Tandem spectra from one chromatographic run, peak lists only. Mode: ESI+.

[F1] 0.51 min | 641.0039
169.9627:12 177.0254:17 311.9467:12 393.9819:12 395.0051:19 522.8361:16 542.0292:16 554.0179:11 582.0153:26 596.8811:12 617.9702:12 630.9959:11 637.9612:27 640.9976:100

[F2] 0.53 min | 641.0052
266.9194:10 273.8219:12 327.9881:13 375.8320:12 477.9905:10 519.0139:12 533.8386:10 542.9906:10 582.0231:12 591.2302:15 602.0259:70 622.0126:10 637.9673:12 640.9974:100

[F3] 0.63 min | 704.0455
246.8971:4 356.9530:4 510.9540:3 577.9780:3 591.1235:3 602.0209:5 602.0605:3 622.0232:13 638.9889:4 642.8030:3 644.0118:100 645.0143:17 646.0068:5 649.0002:3

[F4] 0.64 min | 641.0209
320.0163:90 336.9953:55 373.9711:93 374.0228:68 389.9810:55 443.9958:58 469.9425:85 518.5491:83 533.4562:70 540.0129:65 565.4138:60 570.0223:73 582.0345:70 602.0191:100

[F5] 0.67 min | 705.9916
307.9519:3 358.9750:6 363.9455:4 419.9405:4 560.8538:5 594.0270:3 602.0223:9 614.7891:5 614.9462:4 622.0317:4 644.0120:100 645.0204:20 645.9914:4 703.9965:4

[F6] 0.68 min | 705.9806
186.9646:4 210.9264:4 313.1698:3 492.9186:4 505.8650:3 509.8848:3 602.0068:3 602.0328:4 622.0373:3 623.0357:3 644.0104:100 645.0015:11 646.0189:4 705.9769:10

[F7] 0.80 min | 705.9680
82.9434:4 242.9871:5 312.8867:4 412.9644:3 497.9088:3 530.9451:4 544.0181:3 602.0228:6 605.9451:3 622.0544:6 637.9640:4 644.0110:100 645.0204:10 667.4189:4

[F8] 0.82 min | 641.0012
233.9852:12 254.9341:10 271.8909:9 311.0334:11 357.2746:15 366.9562:9 497.9943:9 509.0139:11 561.9811:10 563.9787:16 602.0205:54 603.0287:22 622.0319:14 641.0047:100

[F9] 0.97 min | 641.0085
213.0593:13 261.0123:18 294.9694:11 353.9570:11 393.9723:20 438.9436:11 496.4533:12 604.2469:15 616.4880:11 622.0364:11 623.0350:10 631.0046:11 637.9656:12 641.0017:100

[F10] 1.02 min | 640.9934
212.9147:8 269.9449:14 307.9150:7 396.8438:8 407.9142:7 411.9729:11 455.9887:9 544.0021:7 578.7396:8 602.0121:11 602.0428:12 615.0958:7 626.4266:11 640.9956:100

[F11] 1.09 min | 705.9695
204.0027:4 255.9498:4 280.0392:4 420.0080:4 494.2824:4 503.0096:4 522.9492:5 641.0005:4 644.0115:100 645.0099:17 646.0081:5 647.4134:4 651.0258:5 657.9926:4

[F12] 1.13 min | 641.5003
147.0816:21 212.9257:20 227.9553:20 252.9306:22 327.9873:42 434.5241:22 447.7986:19 546.8320:22 570.0941:22 582.0189:53 602.0252:100 603.0238:36 617.9543:21 641.5016:74

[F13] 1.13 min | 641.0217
331.9591:20 375.9552:17 396.9969:17 495.4560:20 518.0012:38 526.9125:17 582.0128:38 583.0020:18 600.9245:14 601.9055:15 602.0200:100 603.0367:51 623.0378:14 638.0190:14

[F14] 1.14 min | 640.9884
219.9342:11 254.9348:13 265.0491:15 279.0338:15 328.0066:16 363.9898:15 372.9812:12 404.9388:14 443.0108:10 446.8728:12 487.8884:14 518.0071:10 602.0205:53 640.9938:100

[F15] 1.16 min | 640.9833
212.9005:45 242.0462:63 286.9451:49 306.0744:51 382.2181:51 436.0057:45 496.0043:55 538.0180:100 540.0006:45 551.8158:55 555.6666:49 603.0323:63 622.0292:67 637.9669:98

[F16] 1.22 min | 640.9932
186.9619:55 210.8686:27 310.0357:47 462.7740:37 481.0283:45 501.9833:32 522.4101:23 535.6837:23 539.9989:30 549.8757:27 552.8986:25 582.0121:40 602.0177:100 603.0069:25

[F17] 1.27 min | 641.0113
244.9331:23 273.9503:20 285.9495:18 375.0269:24 460.9842:17 493.8377:20 501.0029:35 519.0134:25 526.9592:27 543.2224:21 556.8051:21 602.0215:44 622.0280:27 641.0047:100

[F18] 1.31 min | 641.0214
247.9288:71 271.0660:77 335.9493:94 383.4302:74 441.9279:69 468.7213:66 477.9891:74 499.4707:77 546.8785:74 580.9070:97 582.7957:83 583.0073:69 594.8077:100 602.0130:94

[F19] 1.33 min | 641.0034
97.0253:9 273.9860:9 288.8124:10 289.9922:9 327.0774:9 402.8959:9 473.0639:11 556.4265:9 577.7730:9 602.0266:59 603.0278:14 635.9016:9 637.9678:16 641.0034:100

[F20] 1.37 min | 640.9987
132.9882:10 143.9809:11 290.9359:14 311.0056:10 319.2488:13 353.9514:14 392.9191:17 455.9851:33 561.9517:11 566.3900:12 602.0188:62 615.0335:21 620.4602:11 641.0034:100

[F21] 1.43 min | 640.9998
232.9283:19 276.7398:24 289.9817:24 290.9323:18 360.9521:23 516.9653:24 522.0058:21 539.9735:18 582.0056:22 602.0155:69 603.0240:27 624.9460:17 637.9984:28 640.9966:100

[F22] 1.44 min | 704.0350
98.9738:4 239.9332:5 269.1367:4 297.8014:3 369.8705:3 391.0863:4 428.3938:5 435.9913:4 455.9884:4 558.0039:6 602.0238:10 641.0015:11 644.0123:100 645.0184:15

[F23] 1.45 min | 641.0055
246.9279:28 296.9356:18 301.0266:15 314.8357:18 335.2539:18 365.9621:28 375.9592:15 446.8147:15 521.9929:20 557.9012:19 562.0085:16 582.0327:19 602.0319:100 641.0016:59

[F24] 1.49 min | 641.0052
268.9921:14 288.9288:19 349.0719:17 436.4342:13 473.9635:15 480.7361:13 492.3689:13 512.3572:15 523.0092:13 526.5087:15 562.0137:33 568.0559:13 602.0311:59 641.0020:100

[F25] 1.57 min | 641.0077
183.9645:10 238.0086:19 358.8524:10 361.9471:12 373.9567:10 428.7301:12 455.9930:12 458.9813:23 471.1534:14 484.0184:16 518.0082:15 537.9974:12 602.0268:65 641.0014:100

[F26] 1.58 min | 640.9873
185.9503:27 190.9201:31 210.9225:18 264.9717:16 300.9130:22 373.9621:15 386.9342:18 420.8412:15 458.9861:17 534.3948:20 546.3839:17 590.5526:22 602.0235:100 640.9964:59

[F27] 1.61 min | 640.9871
151.9402:19 206.9356:27 229.9105:20 230.0201:26 247.9064:20 287.9876:20 306.8185:28 418.9675:19 513.0066:26 561.9874:43 567.9750:30 582.0192:28 602.0243:65 640.9872:100

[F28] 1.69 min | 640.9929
171.9529:41 272.0041:69 326.8925:45 390.0301:33 391.9826:41 412.0104:49 434.9387:53 435.9634:35 509.8180:39 526.7820:41 602.0241:100 603.0236:88 622.0125:51 623.0374:59

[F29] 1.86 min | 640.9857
206.9632:32 233.9703:38 288.9754:34 331.9543:63 342.9863:51 433.4550:34 440.8935:47 508.8651:43 516.8911:50 556.8882:44 601.9714:47 602.0110:100 603.0319:34 617.9669:34

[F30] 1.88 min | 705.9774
327.9026:3 418.4485:3 476.0469:3 508.9224:3 520.0092:3 529.3495:3 563.0156:3 572.0189:3 600.1234:4 622.0222:6 642.2095:4 644.0115:100 645.0148:16 705.9867:14

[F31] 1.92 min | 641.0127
284.8809:11 318.9893:12 349.9774:12 428.4486:11 460.8420:11 517.9928:16 534.4695:11 548.2271:12 596.9505:11 598.9425:13 602.0274:70 610.9636:17 623.0170:20 641.0056:100

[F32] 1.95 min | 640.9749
245.9335:24 254.9255:17 289.9391:25 403.9201:15 446.0226:17 461.9621:19 482.0017:20 514.8477:15 540.0062:33 541.9854:23 581.9976:25 602.0164:100 603.0241:24 635.4113:21

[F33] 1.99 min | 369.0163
141.9882:76 164.9686:100 269.9425:53 285.9556:55 296.9277:61 304.9890:55 309.9529:53 338.6935:84 341.2254:71 348.0139:63 348.3641:50 358.0035:63 360.0148:76 367.0017:61

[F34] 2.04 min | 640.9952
80.9456:13 120.9764:14 172.9630:14 246.9637:14 250.9717:22 331.9565:14 466.8779:16 474.9569:14 540.0082:20 582.0149:38 583.0028:14 601.9215:17 602.0165:92 641.0010:100

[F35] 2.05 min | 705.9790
84.9590:5 319.2000:7 358.9166:5 474.9481:5 532.8824:5 539.9962:10 548.1354:5 555.9710:7 602.0281:12 622.0065:6 625.4335:5 644.0110:100 645.0123:16 646.0208:7

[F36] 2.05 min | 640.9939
121.9927:13 193.9757:14 227.0134:16 239.9527:16 280.9669:18 312.8681:13 328.0252:17 416.8285:13 425.9052:14 502.8297:14 561.9968:18 602.0255:50 617.9766:16 640.9990:100

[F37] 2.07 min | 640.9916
235.9224:14 243.9229:16 270.9232:16 288.9173:15 302.0180:17 310.9954:16 478.8832:17 522.0101:16 547.9399:15 566.0528:17 582.0168:17 602.0223:86 603.0161:17 640.9999:100

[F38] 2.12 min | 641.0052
288.9319:11 299.9903:14 321.1515:22 348.7491:13 348.9344:13 415.9791:12 442.0201:17 445.9972:11 450.9129:11 480.3786:12 492.9022:11 523.1031:18 602.0382:34 641.0018:100

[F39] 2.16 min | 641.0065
236.9742:7 302.9812:9 329.9986:8 354.8391:8 534.0193:8 560.0027:8 582.0239:7 602.0165:32 603.0276:11 613.4830:9 617.9556:7 621.9999:11 637.9892:11 641.0035:100

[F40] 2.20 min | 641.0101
228.9164:23 265.0400:25 303.9628:26 308.9415:36 367.4511:28 393.9703:24 422.9233:24 452.8098:24 518.0120:29 532.7451:28 541.9933:47 597.9703:24 602.0146:100 617.9739:24

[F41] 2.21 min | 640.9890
242.9382:34 254.9194:24 269.9445:25 312.9114:19 373.9629:21 374.9677:20 439.0125:19 490.9153:22 524.4566:20 527.5032:22 562.0059:31 602.0314:100 603.0140:21 622.0417:24

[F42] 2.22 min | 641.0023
166.9283:13 210.9645:11 260.0375:11 307.9625:9 332.9341:10 349.9632:9 364.8781:9 457.8798:11 518.0071:34 537.9943:10 539.9972:10 602.0241:62 622.0076:15 641.0060:100

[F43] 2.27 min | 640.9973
290.0166:17 292.9326:18 351.9578:15 439.9835:13 442.8260:18 454.0078:14 529.5111:17 533.8960:15 539.0040:14 540.0276:18 561.9877:13 601.9973:31 602.0215:38 640.9929:100

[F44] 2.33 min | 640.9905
191.9698:20 232.9405:34 373.9528:19 386.0665:30 409.9907:25 460.9615:24 479.4438:20 497.4290:20 501.6112:23 546.9998:30 551.0524:24 560.0611:23 602.0220:100 638.7603:20

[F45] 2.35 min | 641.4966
80.9482:17 126.9962:20 165.0096:18 227.9510:20 257.0263:23 301.3540:20 329.9464:18 438.3653:21 470.0349:17 518.0003:50 562.0115:18 582.0113:26 602.0209:100 641.5055:34

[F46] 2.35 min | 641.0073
181.0467:5 202.9720:6 204.9780:7 211.0578:5 246.9210:7 347.0731:5 371.9433:5 479.0052:5 540.0078:6 562.0121:7 584.8092:8 602.0266:19 637.4235:5 640.9979:100

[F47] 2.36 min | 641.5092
248.9093:25 311.9393:13 356.9608:13 403.9804:13 416.9032:18 428.9663:13 429.1823:15 469.8102:13 490.8393:16 540.0195:18 562.0068:33 568.7917:16 602.0262:100 603.0341:25

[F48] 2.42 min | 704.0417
124.0366:6 361.2279:4 363.6621:4 515.0643:5 523.0024:4 562.0065:4 587.9635:4 591.9822:4 594.9359:8 604.8511:4 622.0320:5 644.0120:100 644.7875:4 645.0114:18

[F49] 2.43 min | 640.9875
165.0437:23 206.9467:22 349.0208:28 392.8891:16 455.5481:26 469.8709:20 500.9987:17 542.0076:21 554.8123:22 588.4561:25 602.0182:100 602.0871:33 620.8295:21 637.9797:22

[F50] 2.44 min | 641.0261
219.9927:72 225.9245:98 266.9990:65 289.9944:75 298.0128:92 311.0689:65 393.9724:95 435.9833:88 442.8557:75 455.7083:62 460.0370:95 516.9999:65 602.0272:100 603.0318:62

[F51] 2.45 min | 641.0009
386.9930:7 393.9912:8 460.9777:9 494.7700:7 517.9902:5 550.0036:5 582.0180:6 601.5541:5 602.0210:20 612.8506:6 617.9195:6 620.8795:6 622.0256:10 641.0043:100

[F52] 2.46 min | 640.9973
125.9893:6 207.9462:6 221.9347:6 290.0019:6 332.9391:7 350.9381:7 436.0375:5 455.9950:5 485.1436:6 502.0113:9 536.4120:6 602.0309:57 617.9630:7 640.9996:100

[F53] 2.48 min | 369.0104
188.9685:56 202.0013:65 206.9793:50 210.9658:46 237.0693:54 255.0513:50 299.0209:85 310.0953:50 321.0468:56 325.8726:46 326.8994:43 338.7407:100 344.0870:43 358.0041:57

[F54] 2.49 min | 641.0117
228.9687:25 368.8833:28 413.9813:23 425.0125:24 457.9334:38 458.9851:23 518.0015:28 537.9976:28 541.9974:24 571.6157:24 583.0104:30 602.0282:100 603.0219:38 622.0312:25

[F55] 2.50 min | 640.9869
173.0589:24 232.9893:20 305.9495:20 413.8993:18 420.3901:29 435.9878:23 463.9752:35 467.8237:38 499.0681:18 540.7760:22 582.0171:33 602.0197:100 603.0364:28 622.0208:32

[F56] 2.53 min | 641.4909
123.9944:33 245.9382:32 290.0073:32 328.9406:33 349.0030:36 403.4961:27 429.8639:32 478.8776:27 520.0305:32 539.9980:48 582.0226:42 602.0203:100 619.9624:40 622.0393:37

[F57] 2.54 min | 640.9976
246.9203:23 247.0055:33 248.9880:23 264.9198:30 290.9532:26 415.9172:28 458.0209:23 478.4847:36 495.2981:29 542.0089:39 561.8876:35 567.9577:26 602.0237:100 640.9899:66

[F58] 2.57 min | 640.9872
227.9588:22 270.9523:18 274.9314:24 338.7193:34 351.8940:18 380.9721:22 438.9450:21 518.0230:18 534.0515:21 573.4827:24 602.0247:100 603.0157:41 605.0366:18 622.0270:25

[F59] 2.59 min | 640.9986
229.9175:13 269.9702:12 312.8434:19 316.9085:12 317.9922:14 331.9602:13 367.3837:18 373.9607:12 525.4778:17 541.9971:14 602.0225:73 622.0266:12 630.9918:11 641.0012:100

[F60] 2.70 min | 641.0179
175.0835:23 233.0030:22 431.9751:22 432.0577:22 439.7424:28 442.7936:23 455.9280:29 481.4126:22 542.0145:37 595.9368:22 602.0260:100 603.0264:26 617.9606:46 622.0242:30

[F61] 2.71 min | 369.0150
204.9934:44 243.9376:52 247.9335:80 276.9998:69 297.9851:59 298.7350:52 320.1802:50 332.9582:50 338.0044:85 349.0070:87 349.2357:63 349.2640:44 358.0204:100 360.0092:65

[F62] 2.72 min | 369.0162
197.0521:68 232.9497:75 240.9983:66 245.9398:91 247.9461:75 276.9893:64 297.9286:73 327.9998:66 332.8710:59 338.9889:77 342.3508:66 350.0084:100 358.0057:75 367.1527:59

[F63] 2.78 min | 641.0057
246.0180:33 275.0799:31 289.9753:37 414.9785:31 421.9711:36 488.8088:33 501.0000:33 540.3977:34 541.9754:39 582.0246:39 602.0256:100 603.0170:37 628.9193:39 637.9712:51

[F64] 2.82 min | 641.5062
224.0246:18 233.0045:25 244.9257:18 267.9840:18 418.8694:18 421.3134:23 496.4888:23 562.4587:20 584.9901:20 601.2372:26 602.0295:100 603.0361:18 603.0599:25 641.5013:65

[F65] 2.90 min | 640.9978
145.0183:50 179.0045:50 185.9498:48 247.9308:50 308.7523:46 413.9747:56 443.8630:56 460.9839:58 517.9461:62 582.0168:90 602.0225:77 603.0194:100 617.9916:50 622.0269:81

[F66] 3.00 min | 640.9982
208.1143:24 353.9529:22 404.1012:21 478.5746:24 523.0378:20 537.9969:24 540.0149:27 541.9312:18 550.6391:22 596.1000:25 602.0275:100 603.0397:24 637.9647:30 641.0026:97

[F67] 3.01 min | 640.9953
212.9129:26 269.1255:30 274.9232:26 290.9740:27 307.9467:26 332.9202:29 452.9276:36 562.0160:32 582.0160:46 582.0709:29 602.0268:76 603.9095:30 622.0212:53 640.9949:100

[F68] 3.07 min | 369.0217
196.9235:31 247.9328:47 259.0096:45 268.9644:32 292.9270:31 297.9926:35 301.0049:34 313.9930:36 327.0066:39 328.0794:32 348.9278:71 349.0017:100 358.0027:71 360.0085:75

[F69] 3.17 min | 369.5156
132.9953:32 165.1328:33 200.9767:28 243.9399:42 247.9346:37 295.9423:26 313.8585:34 313.9431:35 328.7417:31 329.9823:28 339.7340:29 348.0076:47 349.0083:100 358.0089:36

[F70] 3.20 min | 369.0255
135.1259:64 157.9465:60 190.0324:53 202.9902:76 204.9765:58 227.0634:58 245.9434:64 268.9488:53 326.9342:71 333.0042:64 347.9998:100 348.6917:93 349.0012:58 357.0127:58

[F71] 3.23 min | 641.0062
204.9870:11 246.9217:15 286.9077:9 356.9245:9 378.0260:9 520.4354:12 554.9767:9 582.0070:20 584.2114:11 602.0214:42 604.9503:11 621.0343:9 638.2767:14 641.0037:100

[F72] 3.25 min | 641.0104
224.9247:31 254.9203:34 290.9311:30 320.9850:31 392.3138:37 468.9818:47 505.9212:36 518.0067:37 541.9857:37 549.5095:35 586.2170:31 602.0177:100 603.0239:63 637.9725:42

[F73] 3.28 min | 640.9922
273.0596:31 314.9632:27 318.9854:36 375.9587:28 432.1144:33 455.9878:38 457.9649:28 471.0706:37 522.0079:28 528.8554:36 541.9879:40 554.9500:28 564.0703:35 602.0289:100

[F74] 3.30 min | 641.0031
247.9300:10 296.9991:11 348.9799:16 353.9322:14 388.9228:12 410.4894:10 484.4257:10 520.8453:11 520.9927:13 527.0198:11 533.9269:10 581.9991:11 602.0150:46 641.0026:100

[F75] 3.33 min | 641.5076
218.9683:16 249.9625:17 283.0031:16 331.9668:20 356.8467:19 371.9277:16 371.9714:18 377.9564:17 394.9092:16 522.4827:20 582.0201:41 602.0151:100 604.0220:18 641.5001:21

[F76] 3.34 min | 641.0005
264.9277:12 281.9624:8 329.0019:10 344.9448:9 345.0127:9 347.6649:9 408.9690:9 539.5093:8 542.0103:8 558.0206:12 602.0192:31 602.0638:8 607.7891:11 641.0036:100

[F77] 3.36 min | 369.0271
196.0165:53 243.0997:48 266.9079:65 293.9769:44 318.7150:50 322.0369:48 331.9216:60 342.9110:55 345.1346:68 348.0275:55 349.0058:100 355.9564:60 358.0042:73 360.0415:76

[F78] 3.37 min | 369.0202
233.9354:49 240.0885:57 251.0875:49 283.9542:51 288.7298:53 289.9512:63 303.9663:65 319.1486:53 339.0057:59 348.7974:57 349.0045:100 349.2419:55 349.9880:51 367.0276:84

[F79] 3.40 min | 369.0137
204.9614:47 229.9238:67 232.9887:47 236.9545:58 245.9387:53 319.7272:53 328.1944:58 329.6898:52 331.7822:69 338.0031:80 339.2058:100 351.6889:59 360.2610:48 369.0161:75

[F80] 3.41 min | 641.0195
152.8541:15 243.9519:16 246.9249:17 294.9647:17 301.0241:18 331.9567:28 374.0095:26 412.3791:21 454.0174:20 521.9622:22 602.0192:100 603.0211:22 603.4412:20 608.6334:18

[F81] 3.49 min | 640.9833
252.9361:27 286.1106:31 308.9875:31 376.8855:40 393.4373:30 393.9648:30 403.0538:28 417.9211:37 455.9760:32 537.9067:31 544.4270:33 565.4611:37 581.5657:44 602.0253:100

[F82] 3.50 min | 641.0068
202.0911:12 260.9926:15 345.0100:14 358.9584:16 408.9742:22 415.6729:12 519.4248:13 549.0146:16 553.0505:14 561.0283:14 562.0080:12 582.0283:23 602.0236:33 641.0040:100

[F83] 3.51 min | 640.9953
231.9458:33 269.0000:30 307.9534:26 373.9895:26 386.8676:28 455.9748:45 503.7202:33 515.0202:25 518.0013:30 530.0016:30 540.0104:64 602.0215:86 622.0224:26 641.0032:100

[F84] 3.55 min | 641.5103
165.9631:50 166.9586:61 261.0609:50 288.7123:89 296.9610:52 297.0996:56 313.9621:69 327.0163:96 331.9529:52 397.9845:54 602.0155:100 603.0291:52 622.0239:76 641.5020:93

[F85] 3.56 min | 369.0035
101.0626:82 159.0370:82 163.0093:94 192.0289:88 207.9149:74 243.9457:100 247.9011:82 286.0005:82 307.9996:79 313.9451:85 329.0021:79 348.0151:82 349.2326:88 367.2715:76

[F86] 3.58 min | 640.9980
173.9652:20 248.9146:28 262.9977:23 266.9246:23 351.9662:22 378.9281:21 466.8969:22 521.1631:30 540.0009:39 563.2434:21 573.0079:22 592.4557:22 602.0268:90 640.9972:100

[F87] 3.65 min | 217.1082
84.9593:5 125.9848:7 152.9944:10 177.0200:7 183.0205:12 190.2147:8 203.0376:12 204.9545:10 204.9767:11 213.0109:6 217.1060:100

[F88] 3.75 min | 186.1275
84.9588:14 107.0474:10 117.0735:13 119.9594:7 121.0654:14 145.1029:7 153.0947:10 163.0003:10 163.1129:100 163.9500:9 168.1080:7 174.0684:12 181.1259:34 183.0209:7

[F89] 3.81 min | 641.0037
80.9444:29 228.9122:33 316.8448:28 387.2042:35 394.9540:29 518.0039:31 523.0234:62 533.5278:42 538.0081:48 546.9875:37 554.7781:45 602.0294:58 604.0292:38 640.9991:100

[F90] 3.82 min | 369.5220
132.0023:39 164.9790:48 247.9404:66 269.9338:48 277.0166:42 308.2092:39 327.9846:39 328.7187:44 340.3188:41 343.3823:44 344.2705:39 349.0027:100 360.0304:42 368.0150:39

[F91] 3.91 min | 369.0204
133.0517:58 194.0447:62 220.9495:62 224.0922:48 292.0028:54 306.9757:48 307.7081:58 312.3396:52 338.7305:56 342.0476:100 344.9917:50 348.7436:54 349.9980:48 369.0160:54

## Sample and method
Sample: blank injection
